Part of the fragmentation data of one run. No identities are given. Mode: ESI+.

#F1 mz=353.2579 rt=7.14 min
{"masses": [185.009, 200.034, 329.170, 177.001, 330.220, 85.099, 291.267, 189.006, 331.220, 228.194, 175.026, 275.235, 199.021, 313.294],
 "heights": [100.0, 82.1, 82.1, 79.1, 73.1, 70.2, 67.1, 61.9, 59.7, 58.2, 53.0, 53.0, 50.7, 50.0]}

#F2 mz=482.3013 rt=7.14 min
{"masses": [255.230, 89.056, 147.100, 479.810, 256.225, 178.115, 459.273, 264.202, 166.086, 344.196, 131.066, 103.080, 221.133, 141.090],
 "heights": [100.0, 16.5, 11.8, 11.7, 11.3, 10.5, 9.0, 7.9, 7.8, 7.7, 7.1, 7.0, 6.8, 6.4]}

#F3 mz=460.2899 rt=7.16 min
{"masses": [255.231, 256.237, 458.335, 103.075, 458.360, 422.740, 121.101, 369.209, 457.357, 437.237, 422.238, 449.300, 221.132, 133.084],
 "heights": [100.0, 57.7, 40.8, 39.9, 28.6, 27.4, 26.2, 25.0, 25.0, 24.5, 23.6, 21.1, 20.9, 20.4]}

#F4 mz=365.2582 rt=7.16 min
{"masses": [365.263, 311.192, 226.956, 363.250, 345.323, 269.103, 330.202, 341.248, 311.152, 281.110, 328.263, 329.215, 362.009, 219.819],
 "heights": [100.0, 15.3, 8.0, 5.7, 5.5, 5.4, 5.4, 5.3, 5.0, 4.5, 4.4, 3.4, 3.4, 2.5]}

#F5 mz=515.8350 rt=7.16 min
{"masses": [435.367, 255.232, 436.367, 133.085, 513.353, 177.111, 399.752, 239.148, 361.853, 153.131, 412.292, 397.267, 397.319, 153.089],
 "heights": [100.0, 59.1, 58.1, 50.8, 22.7, 22.2, 20.8, 20.5, 19.3, 18.2, 17.0, 16.7, 16.2, 15.9]}

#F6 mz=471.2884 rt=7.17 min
{"masses": [255.231, 391.349, 256.234, 177.109, 173.097, 103.073, 345.203, 211.205],
 "heights": [100.0, 17.3, 16.4, 5.0, 4.8, 4.5, 4.4, 4.1]}

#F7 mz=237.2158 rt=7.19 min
{"masses": [219.209, 121.105, 97.100, 149.129, 221.113, 97.076, 123.114, 220.218, 139.036, 81.069, 167.142, 231.093, 135.112, 154.116],
 "heights": [100.0, 40.5, 30.4, 30.0, 25.0, 22.9, 22.9, 22.9, 21.2, 20.3, 18.9, 18.0, 17.4, 17.4]}

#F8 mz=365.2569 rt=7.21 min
{"masses": [311.192, 323.162, 363.247, 346.766, 351.704, 185.090, 245.190, 335.203, 321.226, 305.243, 135.041, 149.014, 329.271, 318.204],
 "heights": [100.0, 45.7, 43.1, 42.2, 42.2, 39.6, 38.7, 36.1, 35.7, 34.8, 34.4, 32.2, 28.7, 26.1]}

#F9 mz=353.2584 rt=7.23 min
{"masses": [331.297, 216.989, 180.973, 335.209, 193.160, 202.169, 313.282, 349.312, 310.860, 226.950, 313.173],
 "heights": [100.0, 87.4, 82.4, 70.6, 66.4, 63.9, 59.7, 46.2, 45.4, 40.4, 39.5]}

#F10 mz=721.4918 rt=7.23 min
{"masses": [547.028, 89.062, 702.997, 263.120, 716.360, 192.175, 525.269, 427.260, 311.120, 718.223, 719.455, 377.230, 527.909, 702.526],
 "heights": [100.0, 97.6, 96.0, 85.3, 82.0, 80.4, 80.4, 77.1, 73.8, 73.8, 68.1, 67.2, 67.2, 67.2]}

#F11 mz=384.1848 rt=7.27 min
{"masses": [272.067, 143.013, 255.205, 201.068, 319.174, 233.066, 232.155, 382.198, 212.097, 381.381, 359.236, 291.078, 177.115, 309.229],
 "heights": [100.0, 58.8, 49.4, 40.8, 39.6, 38.0, 35.1, 34.7, 32.2, 30.6, 29.0, 28.6, 27.3, 27.3]}

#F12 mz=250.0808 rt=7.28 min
{"masses": [232.077, 204.082, 233.074, 209.147, 222.091, 176.062, 170.984, 182.096, 175.038, 229.993, 154.029, 196.910],
 "heights": [100.0, 25.9, 20.9, 8.2, 7.7, 7.5, 7.2, 7.1, 6.9, 6.9, 6.3, 4.4]}

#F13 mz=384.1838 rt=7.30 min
{"masses": [255.237, 111.122, 248.120, 203.093, 339.163, 349.190, 233.068, 160.989, 355.180, 194.993, 319.147, 168.066, 191.011, 310.286],
 "heights": [100.0, 96.6, 96.6, 94.0, 73.5, 70.1, 68.4, 65.0, 64.1, 62.4, 62.4, 60.7, 53.9, 35.1]}

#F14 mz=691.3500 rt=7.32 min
{"masses": [571.420, 688.467, 611.472, 664.443, 687.469, 133.084, 667.904, 324.807, 366.163, 391.278, 381.287, 127.152, 572.418, 590.456],
 "heights": [100.0, 84.8, 38.2, 25.4, 25.1, 23.4, 19.0, 18.5, 18.5, 17.9, 17.0, 15.5, 15.4, 15.2]}

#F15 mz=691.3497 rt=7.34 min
{"masses": [688.466, 571.417, 623.034, 521.344, 285.185, 572.429, 233.076, 591.420, 600.846, 665.921, 687.448, 89.059, 635.395, 184.072],
 "heights": [100.0, 54.8, 48.3, 46.5, 45.2, 42.2, 39.5, 38.3, 35.6, 34.8, 34.3, 33.0, 33.0, 32.2]}

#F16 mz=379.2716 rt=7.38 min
{"masses": [227.112, 305.069, 249.967, 345.163, 290.821, 374.974],
 "heights": [100.0, 90.0, 75.0, 54.0, 49.0, 40.0]}

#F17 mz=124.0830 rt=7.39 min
{"masses": [124.085, 93.957, 83.685],
 "heights": [100.0, 9.1, 1.4]}

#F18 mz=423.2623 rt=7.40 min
{"masses": [291.228, 421.330, 305.242, 326.904, 387.174, 308.903, 223.904, 233.994, 337.209, 204.013, 220.934, 325.144, 367.272, 223.097],
 "heights": [100.0, 90.8, 82.7, 75.8, 75.8, 70.1, 69.0, 66.7, 65.5, 63.2, 58.6, 43.7, 40.2, 39.1]}

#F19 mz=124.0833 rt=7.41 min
{"masses": [124.085, 106.071, 91.029],
 "heights": [100.0, 7.8, 6.9]}

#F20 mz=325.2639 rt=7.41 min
{"masses": [325.268, 261.156, 323.255, 232.904, 113.129, 299.935, 303.970, 309.016, 243.848],
 "heights": [100.0, 14.7, 14.6, 12.4, 10.6, 4.1, 2.6, 2.5, 2.4]}

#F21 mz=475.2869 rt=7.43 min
{"masses": [363.175, 307.110, 419.234, 251.049, 420.245, 440.504, 364.175, 308.119, 452.266, 421.217, 396.039, 180.117, 373.194, 390.267],
 "heights": [100.0, 99.8, 98.5, 83.5, 33.2, 31.3, 30.7, 28.4, 22.3, 17.1, 16.7, 16.3, 16.3, 16.3]}

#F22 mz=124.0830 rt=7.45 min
{"masses": [124.087, 107.058],
 "heights": [100.0, 5.1]}

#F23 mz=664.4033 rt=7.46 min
{"masses": [311.290, 360.971, 581.309, 312.300, 662.429, 428.046, 655.399, 654.769, 137.064, 645.622, 312.178, 565.959, 291.167, 437.395],
 "heights": [100.0, 78.8, 78.2, 75.6, 67.3, 64.7, 62.2, 61.5, 57.1, 57.1, 55.8, 53.2, 51.9, 51.3]}

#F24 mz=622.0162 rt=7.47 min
{"masses": [620.396, 311.293, 250.913, 331.956, 458.007, 540.001, 287.948, 601.659, 83.086, 243.940, 324.266, 329.961, 242.930, 323.254],
 "heights": [100.0, 44.8, 31.6, 22.0, 20.5, 20.1, 19.4, 17.4, 14.2, 14.2, 13.5, 13.3, 12.5, 12.3]}

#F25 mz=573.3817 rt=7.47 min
{"masses": [311.293, 528.992, 242.910, 459.329, 538.018, 357.944, 401.314, 465.271, 99.041, 291.232, 385.123, 533.256, 553.323, 525.763],
 "heights": [100.0, 20.5, 19.1, 15.9, 15.1, 14.9, 14.1, 14.1, 13.3, 13.3, 13.3, 13.0, 13.0, 12.8]}

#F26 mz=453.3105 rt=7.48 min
{"masses": [451.305, 366.238, 409.293, 213.005, 223.094, 435.327, 402.209, 356.074],
 "heights": [100.0, 88.3, 76.7, 66.4, 52.7, 47.9, 44.5, 11.0]}

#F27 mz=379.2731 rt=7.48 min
{"masses": [360.828, 297.230, 307.204, 319.233, 359.250],
 "heights": [100.0, 98.9, 93.4, 62.7, 51.7]}

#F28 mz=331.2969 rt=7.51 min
{"masses": [313.281, 143.085, 79.019, 245.075, 296.920, 295.276, 131.086, 310.899],
 "heights": [100.0, 85.2, 70.4, 59.2, 54.2, 50.7, 45.8, 26.8]}

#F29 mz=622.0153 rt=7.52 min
{"masses": [620.397, 133.085, 539.995, 312.297, 311.299, 89.062, 323.261, 329.955, 477.982, 267.941, 619.400, 268.996, 560.335, 540.995],
 "heights": [100.0, 53.4, 39.0, 34.1, 31.5, 31.3, 31.3, 30.0, 28.1, 26.0, 25.3, 23.6, 22.7, 22.3]}

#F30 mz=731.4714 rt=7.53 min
{"masses": [339.334, 212.134, 193.094, 362.920, 551.280, 643.480, 532.439, 712.928, 133.087, 259.016, 498.357, 421.254, 640.449, 229.159],
 "heights": [100.0, 98.3, 92.3, 84.5, 79.4, 76.8, 74.2, 68.1, 67.3, 65.5, 65.5, 62.9, 62.9, 61.2]}

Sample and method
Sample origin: Homo sapiens
Acquired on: maXis
Extract: ethanol-water 1:1
Material: facial skin swab
Clinical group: healthy
Method: C18 reverse phase, ESI positive, maXis
Title: Shiseido skin samples
